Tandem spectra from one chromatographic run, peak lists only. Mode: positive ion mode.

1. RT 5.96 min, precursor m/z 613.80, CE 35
567.7000 | 100%

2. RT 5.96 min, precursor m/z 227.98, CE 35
135.1129 | 3%
168.1747 | 2%
182.0929 | 9%
186.8562 | 100%
200.2078 | 17%
204.8757 | 2%
209.2416 | 9%
210.1429 | 17%

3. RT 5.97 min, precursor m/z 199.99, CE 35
113.9496 | 2%
125.9747 | 4%
128.1299 | 2%
136.0756 | 7%
140.1112 | 4%
141.8173 | 2%
152.0518 | 3%
154.0658 | 6%
158.8724 | 100%
170.1496 | 4%
182.0833 | 38%
183.0901 | 3%

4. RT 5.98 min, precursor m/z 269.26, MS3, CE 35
212.1918 | 37%
213.1148 | 100%
253.0543 | 13%

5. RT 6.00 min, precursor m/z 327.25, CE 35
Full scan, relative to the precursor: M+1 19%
108.8655 | 27%
127.0512 | 84%
154.9440 | 12%
172.0197 | 6%
185.1814 | 11%
215.1098 | 21%
215.9921 | 7%
228.0505 | 30%
233.0907 | 21%
251.0100 | 100%
267.9592 | 5%
281.3175 | 12%
309.2869 | 20%
312.2873 | 5%

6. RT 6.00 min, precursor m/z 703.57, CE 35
447.4623 | 21%
537.3523 | 29%
546.0723 | 39%
631.6830 | 100%
659.4113 | 43%
668.0215 | 46%
675.6346 | 19%
685.4307 | 13%

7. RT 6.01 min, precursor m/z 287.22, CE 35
156.9964 | 8%
174.8113 | 22%
188.8373 | 10%
199.0343 | 11%
223.1008 | 10%
224.9550 | 17%
225.8264 | 10%
241.1357 | 15%
244.8765 | 29%
247.0295 | 8%
250.8889 | 9%
259.0787 | 35%
264.7962 | 10%
269.2142 | 100%

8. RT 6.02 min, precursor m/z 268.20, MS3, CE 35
212.0519 | 100%
252.1332 | 7%

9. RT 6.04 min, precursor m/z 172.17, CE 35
57.9480 | 8%
60.0647 | 12%
89.0112 | 8%
100.0051 | 3%
113.0422 | 12%
114.8734 | 4%
116.1440 | 10%
120.9641 | 3%
125.9837 | 47%
144.0699 | 7%
153.9920 | 100%
155.0507 | 3%

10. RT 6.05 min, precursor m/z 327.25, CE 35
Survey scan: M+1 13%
108.9958 | 41%
137.0157 | 12%
174.9781 | 9%
183.1081 | 15%
209.0574 | 15%
215.0867 | 40%
233.0519 | 13%
234.1235 | 8%
251.1187 | 100%
254.9960 | 12%
270.1005 | 9%
286.9286 | 15%
291.3435 | 12%
299.0622 | 33%

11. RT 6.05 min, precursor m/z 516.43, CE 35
243.3075 | 39%
271.2688 | 42%
298.9222 | 33%
327.2546 | 20%
355.4130 | 97%
376.7991 | 37%
400.3582 | 19%
411.3619 | 100%
446.0348 | 5%
470.0803 | 25%
472.8067 | 25%
474.4100 | 7%
480.0067 | 29%
486.3870 | 68%

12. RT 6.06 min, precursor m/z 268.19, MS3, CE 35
184.2155 | 2%
212.1079 | 100%
252.0936 | 4%

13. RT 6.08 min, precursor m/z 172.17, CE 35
85.9545 | 5%
99.9866 | 3%
110.0936 | 11%
111.9877 | 3%
125.9026 | 24%
130.9300 | 100%
136.1708 | 3%
144.1108 | 6%
151.1177 | 3%
154.0629 | 55%
155.1984 | 15%

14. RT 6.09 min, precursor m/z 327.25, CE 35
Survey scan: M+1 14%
109.0909 | 12%
126.8593 | 79%
155.1463 | 18%
171.2240 | 8%
214.9784 | 31%
233.0238 | 26%
250.8511 | 100%
269.9988 | 13%
271.2984 | 10%
286.0909 | 17%
295.0915 | 13%
298.6798 | 7%
309.0088 | 29%
309.9792 | 9%

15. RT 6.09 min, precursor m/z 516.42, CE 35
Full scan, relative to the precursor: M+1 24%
271.3074 | 22%
299.2674 | 10%
307.3214 | 6%
327.3414 | 62%
355.2094 | 100%
411.3423 | 90%
444.0966 | 10%
488.7393 | 43%
497.5703 | 11%
501.1396 | 5%
506.8953 | 25%

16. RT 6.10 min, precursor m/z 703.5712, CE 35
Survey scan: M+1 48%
660.6147 | 100%

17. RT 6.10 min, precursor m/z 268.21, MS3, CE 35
212.0557 | 100%
252.2045 | 7%

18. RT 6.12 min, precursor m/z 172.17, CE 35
126.0562 | 24%
130.9164 | 100%
144.1214 | 5%
151.0116 | 4%
154.0556 | 39%
155.0810 | 7%

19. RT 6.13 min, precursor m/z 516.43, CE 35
383.3983 | 21%
411.4125 | 100%
454.0593 | 14%
474.0380 | 21%
499.5258 | 10%

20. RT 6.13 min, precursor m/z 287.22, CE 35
175.0076 | 7%
189.0619 | 12%
202.0159 | 9%
203.1532 | 7%
206.2299 | 16%
228.7548 | 28%
230.9814 | 18%
241.1459 | 25%
242.8158 | 8%
244.9117 | 5%
246.0668 | 26%
251.1732 | 5%
259.0796 | 26%
269.1543 | 100%

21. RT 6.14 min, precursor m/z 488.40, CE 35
327.2350 | 100%
327.8595 | 7%
383.4408 | 3%
441.3087 | 4%
442.0807 | 3%
443.3530 | 6%
447.1392 | 3%
458.8643 | 3%

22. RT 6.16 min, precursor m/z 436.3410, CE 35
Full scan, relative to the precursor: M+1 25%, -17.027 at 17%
278.8042 | 4%
391.1675 | 100%
400.9005 | 3%
427.4082 | 3%

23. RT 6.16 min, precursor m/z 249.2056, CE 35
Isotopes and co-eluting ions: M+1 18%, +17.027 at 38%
101.0713 | 3%
114.8608 | 32%
172.9735 | 100%
193.2153 | 5%
203.0651 | 6%
207.0075 | 3%
221.2034 | 3%
231.1538 | 11%

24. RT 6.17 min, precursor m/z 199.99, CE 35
121.8660 | 2%
126.0365 | 5%
136.0949 | 4%
140.1412 | 3%
143.1169 | 4%
153.9437 | 7%
154.9189 | 3%
158.9027 | 100%
171.9411 | 4%
182.0741 | 38%

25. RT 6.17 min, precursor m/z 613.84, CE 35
612.7751 | 100%

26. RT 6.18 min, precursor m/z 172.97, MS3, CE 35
58.8183 | 12%
100.9907 | 6%
114.9119 | 54%
117.1223 | 100%

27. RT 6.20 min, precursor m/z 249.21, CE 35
116.8617 | 4%
158.9521 | 3%
172.8628 | 100%
190.9902 | 3%
202.9296 | 8%
205.0145 | 2%
221.1125 | 6%
230.9447 | 22%
232.0651 | 2%

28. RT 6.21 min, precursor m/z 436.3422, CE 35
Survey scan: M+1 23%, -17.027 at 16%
166.9295 | 2%
257.9717 | 2%
390.9785 | 100%
391.7026 | 3%

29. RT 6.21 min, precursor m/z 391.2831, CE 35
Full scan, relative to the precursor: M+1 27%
114.0866 | 11%
121.9211 | 21%
149.1522 | 100%
149.9172 | 28%
164.1716 | 12%
166.8247 | 50%
261.9640 | 7%
310.2490 | 7%
338.3575 | 6%
343.8783 | 31%
346.2441 | 9%
364.2991 | 17%

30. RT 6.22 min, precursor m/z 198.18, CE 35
68.8930 | 35%
80.9521 | 50%
83.0396 | 27%
85.8845 | 22%
91.1007 | 29%
96.9043 | 43%
110.9935 | 64%
118.9787 | 22%
121.1125 | 53%
126.8402 | 28%
127.9186 | 19%
138.8352 | 24%
156.9351 | 100%
163.1918 | 86%

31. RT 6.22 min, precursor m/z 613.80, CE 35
354.3407 | 67%
440.0662 | 100%
451.2012 | 31%
583.1282 | 98%
595.1225 | 34%

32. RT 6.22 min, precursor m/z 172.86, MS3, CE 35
58.8602 | 36%
98.9822 | 18%
114.9697 | 100%
116.4940 | 25%

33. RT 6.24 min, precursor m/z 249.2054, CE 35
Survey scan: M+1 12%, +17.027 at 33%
116.8411 | 7%
121.1535 | 5%
173.0415 | 100%
174.9611 | 5%
187.0791 | 2%
230.9720 | 11%

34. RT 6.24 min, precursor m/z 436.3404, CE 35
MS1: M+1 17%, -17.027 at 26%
375.8073 | 2%
391.0528 | 100%
418.3381 | 6%
427.3549 | 3%

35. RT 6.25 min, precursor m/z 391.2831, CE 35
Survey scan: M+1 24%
301.5106 | 63%
371.3712 | 100%

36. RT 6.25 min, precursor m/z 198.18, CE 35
68.9040 | 25%
82.9885 | 100%
92.8929 | 30%
95.0712 | 70%
96.9150 | 54%
111.0070 | 54%
113.9578 | 29%
121.0220 | 81%
128.1336 | 23%
142.0692 | 19%
156.2033 | 46%
156.9748 | 56%
180.0427 | 87%
182.2150 | 20%

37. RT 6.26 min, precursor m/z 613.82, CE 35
508.1423 | 89%
553.3812 | 100%
576.1783 | 100%
588.5613 | 75%

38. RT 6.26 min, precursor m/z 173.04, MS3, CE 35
58.8247 | 24%
96.5708 | 10%
114.6738 | 54%
116.8758 | 100%

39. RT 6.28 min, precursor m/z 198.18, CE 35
69.0280 | 34%
82.9226 | 61%
92.9740 | 12%
97.0289 | 69%
108.8821 | 43%
113.9832 | 61%
121.1505 | 15%
124.8611 | 26%
141.9715 | 31%
157.0016 | 37%
163.1030 | 37%
170.0481 | 14%
180.2220 | 100%
181.2067 | 17%

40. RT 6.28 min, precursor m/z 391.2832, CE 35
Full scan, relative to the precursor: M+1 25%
149.0224 | 50%
166.8204 | 10%
167.8647 | 43%
261.0651 | 29%
261.7450 | 6%
279.1405 | 69%
280.0508 | 100%
322.2405 | 8%
347.1443 | 9%
375.0027 | 11%

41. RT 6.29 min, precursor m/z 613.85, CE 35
461.1299 | 40%
513.3320 | 36%
524.1190 | 100%
568.4195 | 85%
596.0693 | 83%

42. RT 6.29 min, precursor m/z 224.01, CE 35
116.8538 | 2%
151.8687 | 3%
153.0397 | 6%
166.0506 | 4%
168.1100 | 6%
177.9670 | 12%
182.8778 | 100%
193.0533 | 3%
194.1801 | 7%
196.0511 | 21%
200.8830 | 10%
205.9431 | 20%
207.0273 | 58%
208.2095 | 5%

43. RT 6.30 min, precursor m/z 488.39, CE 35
271.2888 | 3%
327.2018 | 100%
383.3947 | 6%
428.2596 | 2%
430.8062 | 2%
432.7368 | 2%
439.8013 | 3%
465.4149 | 4%
471.1328 | 4%

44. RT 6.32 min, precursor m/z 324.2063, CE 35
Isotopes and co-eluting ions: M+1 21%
213.0921 | 2%
268.1467 | 33%
269.2271 | 100%

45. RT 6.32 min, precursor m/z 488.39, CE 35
327.2628 | 100%
383.2298 | 5%
434.7989 | 5%
468.1563 | 2%
470.0334 | 3%
471.4616 | 4%
475.4731 | 3%

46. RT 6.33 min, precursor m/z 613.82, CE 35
448.9784 | 21%
542.6463 | 100%
550.2453 | 83%
568.6840 | 20%
586.0495 | 98%

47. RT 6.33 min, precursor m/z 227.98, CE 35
153.9902 | 2%
182.0773 | 5%
186.8779 | 100%
200.1457 | 6%
209.0879 | 6%
210.1010 | 12%

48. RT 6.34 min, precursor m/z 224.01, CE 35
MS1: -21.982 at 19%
177.9840 | 13%
182.8889 | 100%
193.0517 | 4%
196.1028 | 7%
206.0360 | 11%
207.1267 | 39%
208.0269 | 6%

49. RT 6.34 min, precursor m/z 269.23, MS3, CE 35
197.4391 | 4%
212.0234 | 22%
213.1158 | 100%
253.2605 | 7%

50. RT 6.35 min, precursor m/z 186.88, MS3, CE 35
96.5529 | 83%
114.8301 | 88%
124.8440 | 100%
142.8289 | 36%
145.9585 | 92%
174.1742 | 27%

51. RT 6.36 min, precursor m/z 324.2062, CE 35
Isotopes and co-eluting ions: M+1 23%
212.0487 | 3%
268.1340 | 24%
269.1569 | 100%
307.1137 | 3%

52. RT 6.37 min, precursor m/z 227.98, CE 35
149.8478 | 4%
181.9962 | 2%
186.8586 | 100%
200.0860 | 8%
210.0918 | 19%
211.1129 | 10%

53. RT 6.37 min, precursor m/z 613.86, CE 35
559.9429 | 43%
586.0097 | 27%
587.3994 | 100%
595.9877 | 37%

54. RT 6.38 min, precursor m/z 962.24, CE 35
680.8735 | 100%
683.4309 | 25%
684.3818 | 18%
906.3654 | 65%

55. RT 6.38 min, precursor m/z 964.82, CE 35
683.9196 | 100%
685.6869 | 58%

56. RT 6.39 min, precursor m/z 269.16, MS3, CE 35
212.0851 | 38%
213.0594 | 100%
252.3184 | 2%
253.2581 | 13%

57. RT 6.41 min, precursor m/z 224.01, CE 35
97.9041 | 2%
164.0690 | 3%
177.9612 | 8%
182.8910 | 100%
188.0276 | 3%
188.9355 | 2%
196.0162 | 5%
197.1534 | 3%
206.1020 | 17%
207.0467 | 29%
210.8239 | 4%

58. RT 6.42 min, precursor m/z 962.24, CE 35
681.3248 | 100%
682.6978 | 44%
683.8268 | 23%
684.5713 | 33%
762.8117 | 15%
801.6325 | 18%
851.8954 | 34%
913.6500 | 61%
926.8622 | 36%

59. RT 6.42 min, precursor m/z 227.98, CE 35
154.0867 | 2%
168.1276 | 3%
186.9136 | 100%
200.1280 | 3%
201.1081 | 3%
205.0327 | 3%
209.0505 | 6%
210.0587 | 19%
211.2522 | 7%

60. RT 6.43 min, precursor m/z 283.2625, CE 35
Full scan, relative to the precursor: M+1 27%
95.1286 | 5%
106.9713 | 6%
134.9877 | 5%
170.8321 | 4%
177.0507 | 4%
182.8828 | 6%
185.2063 | 7%
209.2074 | 5%
213.0719 | 12%
240.1678 | 4%
241.9201 | 41%
247.2738 | 24%
252.7490 | 4%
265.2215 | 100%

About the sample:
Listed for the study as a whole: food metagenome, blank sample
Acquired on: LTQ-FT (Thermo Fisher Scientific)
Sample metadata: food: Bread; organism: food metagenome
Data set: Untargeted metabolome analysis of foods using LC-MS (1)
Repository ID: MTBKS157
